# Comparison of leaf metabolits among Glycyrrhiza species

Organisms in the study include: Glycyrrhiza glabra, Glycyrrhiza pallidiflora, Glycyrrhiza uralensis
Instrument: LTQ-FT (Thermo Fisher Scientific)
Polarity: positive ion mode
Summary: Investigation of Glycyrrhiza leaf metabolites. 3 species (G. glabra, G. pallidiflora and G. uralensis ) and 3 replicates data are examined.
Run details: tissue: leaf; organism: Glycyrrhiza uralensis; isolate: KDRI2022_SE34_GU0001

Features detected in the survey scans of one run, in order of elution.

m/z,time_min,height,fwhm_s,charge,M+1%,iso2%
380.032,34.52,6.0e4,29,-,-,-
1206.533,34.52,2.4e4,11,-,-,-
438.234,34.52,2.3e4,11,-,-,-
392.218,34.52,2.2e4,8,-,-,-
973.320,34.52,2.2e4,16,-,-,-
433.113,34.56,4.6e4,8,-,-,-
308.001,34.56,4.5e4,15,-,-,-
385.600,34.56,3.9e4,6,-,-,-
385.596,34.56,3.4e4,8,-,-,-
788.225,34.56,2.7e4,8,-,-,-
817.185,34.59,2.1e4,8,-,-,-
435.129,34.59,1.8e4,8,-,-,-
573.085,34.59,1.6e4,11,-,-,-
1281.611,34.63,6.7e4,8,1,72,-
787.209,34.63,3.6e4,8,-,-,-
684.251,34.63,3.4e4,8,-,-,-
1057.377,34.63,2.4e4,10,-,-,-
526.192,34.63,2.4e4,8,-,-,-
1074.404,34.66,6.0e4,10,1,49,-
1079.359,34.66,4.2e4,10,1,52,-
667.224,34.66,2.7e4,8,-,-,-
877.314,34.66,2.7e4,8,-,-,-
563.213,34.66,2.6e4,7,-,-,-
936.482,34.66,2.1e4,10,-,-,-
1267.632,34.70,7.5e4,7,-,-,-
990.347,34.70,5.5e4,9,1,50,-
811.267,34.70,4.6e4,7,-,-,-
995.302,34.70,3.9e4,9,1,66,-
644.313,34.70,2.3e4,7,-,-,-
631.203,34.70,2.3e4,7,-,-,-
371.113,34.70,1.9e4,9,-,-,-
914.294,34.70,1.9e4,7,-,-,-
1032.320,34.72,5.1e4,5,-,-,-
987.482,34.72,4.2e4,7,1,50,-
853.241,34.72,2.4e4,7,-,-,-
1222.528,34.72,1.8e4,12,-,-,-
540.947,34.72,1.7e4,25,-,-,-
309.999,34.75,3.2e4,11,-,-,-
379.039,34.75,2.7e4,15,-,-,-
1135.554,34.75,1.9e4,12,-,-,-
636.259,34.79,4.3e4,8,-,-,-
844.289,34.79,1.7e4,7,-,-,-
611.232,34.79,1.6e4,8,-,-,-
1058.409,34.82,8.9e4,9,1,48,-
879.330,34.82,7.3e4,7,1,36,-
1063.365,34.82,5.9e4,9,1,53,-
476.249,34.82,5.7e4,9,-,-,-
659.196,34.82,5.3e4,7,-,-,-
1028.485,34.82,4.4e4,11,1,58,-
771.214,34.82,4.1e4,9,-,-,-
654.240,34.82,3.9e4,7,-,-,-
1160.404,34.82,3.1e4,9,1,50,-
469.354,34.82,2.4e4,44,1,32,-
1041.384,34.82,2.0e4,7,-,-,-
1165.361,34.82,1.9e4,9,-,-,-
266.233,34.82,1.7e4,32,-,-,-
449.108,34.85,2.4e4,9,-,-,-
655.187,34.88,6.2e4,6,-,-,-
417.118,34.88,3.0e4,4,-,-,-
938.461,34.88,1.9e4,15,-,-,-
611.364,34.90,4.4e4,8,-,-,-
589.192,34.90,2.1e4,16,-,-,-
1144.386,34.90,1.9e4,11,-,-,-
271.189,34.90,1.8e4,8,-,-,-
632.228,34.92,8.6e4,8,1,41,-
554.082,34.92,5.0e4,8,-,-,-
268.051,34.92,2.8e4,4,-,-,-
1107.158,34.92,2.6e4,8,-,-,-
376.029,34.95,5.0e4,527,-,-,-
376.035,34.95,4.9e4,12,-,-,-
1088.686,34.95,2.7e4,5,-,-,-
1086.159,34.95,2.6e4,7,1,54,-
268.054,34.95,2.1e4,8,-,-,-
307.998,34.95,1.9e4,17,-,-,-
534.605,34.95,1.8e4,5,-,-,-
278.546,34.95,1.7e4,8,-,-,-
249.206,34.95,1.5e4,28,-,-,-
557.069,34.97,7.9e4,9,1,26,-
557.083,34.97,7.4e4,11,-,-,-
267.559,34.97,5.5e4,9,2,32,-
1069.136,34.97,5.2e4,7,1,54,19
1069.182,34.97,5.0e4,9,-,-,-
267.546,34.97,4.9e4,10,-,-,-
607.203,34.97,4.8e4,8,-,-,-
1091.115,34.97,4.3e4,9,1,66,-
1143.382,34.97,4.1e4,13,-,-,-
1091.163,34.97,3.7e4,7,1,68,-
380.022,34.97,2.0e4,138,-,-,-
278.540,34.97,1.6e4,8,-,-,-
624.229,34.99,5.8e4,9,1,31,-
309.998,34.99,4.8e4,30,-,-,-
629.185,34.99,3.3e4,7,1,35,-
287.049,34.99,2.6e4,8,-,-,-
359.754,34.99,1.8e4,27,-,-,-
307.994,34.99,1.7e4,44,-,-,-
474.234,34.99,1.6e4,7,-,-,-
287.055,35.01,8.4e4,5,-,-,-
658.329,35.04,9.5e4,6,-,-,-
663.284,35.04,6.2e4,6,-,-,-
308.001,35.04,5.9e4,29,-,-,-
873.159,35.04,3.7e4,6,1,38,-
974.328,35.04,3.4e4,6,-,-,-
873.192,35.04,3.4e4,6,-,-,-
974.289,35.04,3.4e4,8,-,-,-
979.244,35.04,3.3e4,6,1,57,-
379.039,35.04,3.0e4,15,-,-,-
381.036,35.04,1.9e4,29,-,-,-
433.697,35.06,9.2e4,9,-,-,-
431.233,35.06,8.9e4,9,-,-,-
653.304,35.06,8.7e4,7,-,-,-
220.121,35.06,7.7e4,9,-,-,-
431.229,35.06,7.7e4,9,-,-,-
845.391,35.06,7.5e4,7,1,46,-
433.711,35.06,6.1e4,9,2,42,-
295.103,35.06,5.6e4,7,-,-,-
442.196,35.06,5.4e4,7,2,66,-
423.210,35.06,4.5e4,9,-,-,-
220.126,35.06,3.2e4,7,-,-,-
222.599,35.06,3.0e4,7,-,-,-
220.123,35.06,2.9e4,9,-,-,-
220.125,35.06,2.8e4,10,-,-,-
359.749,35.06,2.1e4,20,-,-,-
449.145,35.06,1.7e4,7,-,-,-
431.240,35.06,1.7e4,7,-,-,-
220.120,35.09,6.4e4,5,-,-,-
433.707,35.09,5.3e4,9,2,49,-
580.333,35.09,3.0e4,10,-,-,-
220.119,35.09,1.8e4,9,-,-,-
405.212,35.09,1.7e4,12,-,-,-
1044.481,35.12,8.4e4,10,1,53,-
828.294,35.12,4.9e4,8,-,-,-
378.025,35.12,4.8e4,477,1,17,-
479.119,35.12,4.0e4,7,-,-,-
1127.384,35.12,3.6e4,7,-,-,-
609.349,35.12,2.7e4,12,-,-,-
952.477,35.12,2.4e4,10,-,-,-
563.213,35.12,2.0e4,12,-,-,-
401.123,35.16,8.8e4,6,-,-,-
1144.410,35.16,5.5e4,9,-,-,-
465.103,35.16,4.4e4,14,-,-,-
811.267,35.16,4.4e4,10,-,-,-
419.097,35.16,4.2e4,12,-,-,-
331.074,35.16,3.3e4,7,-,-,-
936.483,35.16,1.7e4,18,-,-,-
401.112,35.16,1.5e4,6,-,-,-
251.602,35.16,1.5e4,9,-,-,-
565.098,35.21,8.5e4,9,1,21,-
760.412,35.21,7.5e4,7,1,40,-
380.032,35.21,6.5e4,23,-,-,-
308.001,35.21,5.4e4,7,-,-,-
810.400,35.21,2.8e4,13,1,49,-
601.411,35.21,2.4e4,6,-,-,-
282.554,35.21,2.4e4,7,-,-,-
474.234,35.21,1.9e4,8,-,-,-
282.560,35.21,1.8e4,7,-,-,-
760.375,35.21,1.5e4,9,-,-,-
457.207,35.23,9.2e4,14,1,23,-
971.487,35.23,5.3e4,7,1,55,-
781.220,35.23,3.9e4,10,1,45,-
447.092,35.23,2.0e4,9,-,-,-
457.193,35.23,1.9e4,27,-,-,-
811.918,35.23,1.7e4,7,-,-,-
679.188,35.25,3.8e4,14,-,-,-
815.278,35.25,2.4e4,11,-,-,-
810.874,35.25,2.0e4,16,-,-,-
235.183,35.25,1.7e4,7,-,-,-
587.304,35.28,7.1e4,11,1,20,-
582.349,35.28,4.3e4,10,-,-,-
634.243,35.28,3.6e4,7,-,-,-
1010.439,35.28,3.3e4,15,1,48,-
441.173,35.28,2.5e4,7,-,-,-
855.269,35.28,1.8e4,9,-,-,-
449.108,35.30,3.0e4,6,-,-,-
726.298,35.30,2.9e4,6,-,-,-
756.418,35.32,2.7e4,10,-,-,-
535.089,35.35,9.2e4,6,-,-,-
557.091,35.35,8.5e4,9,1,25,-
445.191,35.35,4.6e4,7,-,-,-
979.308,35.35,4.4e4,6,-,-,-
267.549,35.35,3.1e4,9,-,-,-
707.204,35.35,2.8e4,14,-,-,-
708.208,35.35,2.1e4,7,-,-,-
510.191,35.35,1.8e4,13,2,68,-
556.261,35.37,7.1e4,9,-,-,-
535.101,35.37,6.1e4,8,-,-,-
862.416,35.37,5.2e4,6,-,-,-
1031.498,35.37,4.3e4,6,1,60,-
561.216,35.37,4.3e4,10,-,-,-
867.371,35.37,3.8e4,6,-,-,-
439.230,35.37,3.4e4,9,-,-,-
267.555,35.37,2.2e4,6,-,-,-
632.228,35.40,4.7e4,6,-,-,-
459.223,35.40,4.5e4,8,-,-,-
974.352,35.40,4.5e4,6,-,-,-
774.429,35.42,8.8e4,8,1,45,-
308.001,35.42,6.9e4,15,-,-,-
447.093,35.42,3.8e4,36,-,-,-
465.103,35.42,3.7e4,23,-,-,-
609.293,35.42,2.4e4,17,-,-,-
249.206,35.42,2.2e4,27,-,-,-
